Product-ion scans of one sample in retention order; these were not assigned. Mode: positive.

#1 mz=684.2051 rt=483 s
684.2053 999
429.0887 296
341.0185 201
355.0706 125
221.0845 52
281.0521 33
207.0325 31
400.9855 27
266.9990 21
147.0651 16
295.1045 15
489.0516 8
324.9912 8
445.1219 8
73.0480 7
474.9998 7
415.0421 5

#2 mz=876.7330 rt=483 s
876.7302 999
587.4690 410
841.6941 357
717.5668 177
547.4696 166
463.3435 55
823.6780 50
559.4420 39
859.7021 38
575.5015 34
577.5164 25
789.6196 25
277.2180 23
465.3555 15
775.5921 14
605.4735 14
603.5336 13
505.3943 13
615.4933 12
561.4503 12
573.4886 10
311.2571 10

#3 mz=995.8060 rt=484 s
881.7955 999
978.7822 894
898.8214 764
995.8002 400
725.7177 184
121.0644 150
845.7740 126
863.7773 62
961.7637 62
743.7245 38
863.8067 34
915.8359 23
137.0591 19
743.7029 18
879.7674 16
879.7957 15
896.8184 11
879.8153 11

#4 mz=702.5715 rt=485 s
702.5706 999
561.5571 239
381.2993 165
685.5361 68
403.2884 40
625.5118 38
269.2248 24
203.1782 21
184.0746 21
684.6440 20
287.2385 18
339.2816 11
303.2411 10
265.2495 10
644.5355 10
667.5237 9
700.3358 9
117.0543 9
365.3097 7
597.4776 7
119.0863 6
649.5687 5

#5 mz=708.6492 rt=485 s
88.1131 999
567.5598 438
88.0766 168
663.4566 158
607.3882 107
337.2753 80
691.5459 63
673.6448 54
551.3185 53
673.5326 50
495.2576 43
691.6285 42
566.5645 42
643.5060 37
675.4791 33
672.6208 33
663.4026 33
603.5342 32
579.5303 31
435.3094 30
547.4602 30
437.3376 27

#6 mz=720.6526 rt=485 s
579.5365 999
660.4908 166
100.1132 148
59.0624 70
321.2085 57
322.2126 46
605.5358 20
521.4462 19
578.5305 18
520.4568 17
605.5565 16
685.6556 15
184.0745 15
718.2343 14
718.3389 14
319.1919 13
320.2020 12
578.4993 11

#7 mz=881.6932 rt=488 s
881.6861 999
864.7888 159
846.7776 41
121.0646 36
726.7303 14
627.4658 14
828.7620 8
122.0681 6

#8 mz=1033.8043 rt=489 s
643.5269 999
1033.8135 639
413.2665 258
903.7554 29
1015.8138 14

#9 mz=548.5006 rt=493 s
548.4986 999
475.4152 810
419.3534 619
149.0590 231
531.4805 129
167.0705 118
107.0486 82
531.3812 27
530.5081 27
208.2057 27
205.1255 25
219.1749 20
163.1094 18
531.2755 9
223.1361 9

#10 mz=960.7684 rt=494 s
960.7766 999
863.7852 287
880.8163 162
121.0638 63
845.7853 56
943.7258 45
725.7200 39
900.6237 24
884.7175 17
943.7850 13
786.6161 12
943.7574 12
816.6517 12
827.7474 11
900.5947 10
900.6882 9
694.4495 9
577.5097 8
838.6390 7
827.7939 7
693.4650 7
664.4462 7

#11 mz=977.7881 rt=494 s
977.7756 999
960.7725 713
863.7839 447
880.8267 197
880.7911 90
121.0644 69
943.7338 55
845.7997 48
845.7687 32
959.7301 29
725.7269 22
941.8889 18
960.6936 16
942.7151 14
862.7863 14
653.6732 12
587.4797 11
917.6061 11
827.7670 10
59.0595 7
413.2561 7
413.2896 7

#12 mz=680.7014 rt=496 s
663.4547 999
607.3909 332
551.3294 221
495.2662 174
680.7015 155
439.2036 39
88.1125 21
593.5974 16
383.1426 11

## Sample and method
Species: Aedes albopictus
This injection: treatment: short day photoperiod (8h light:16h dark), diapause; time: 11 days post-oviposition; material: eggs; method: QTOF positive mode
Dataset: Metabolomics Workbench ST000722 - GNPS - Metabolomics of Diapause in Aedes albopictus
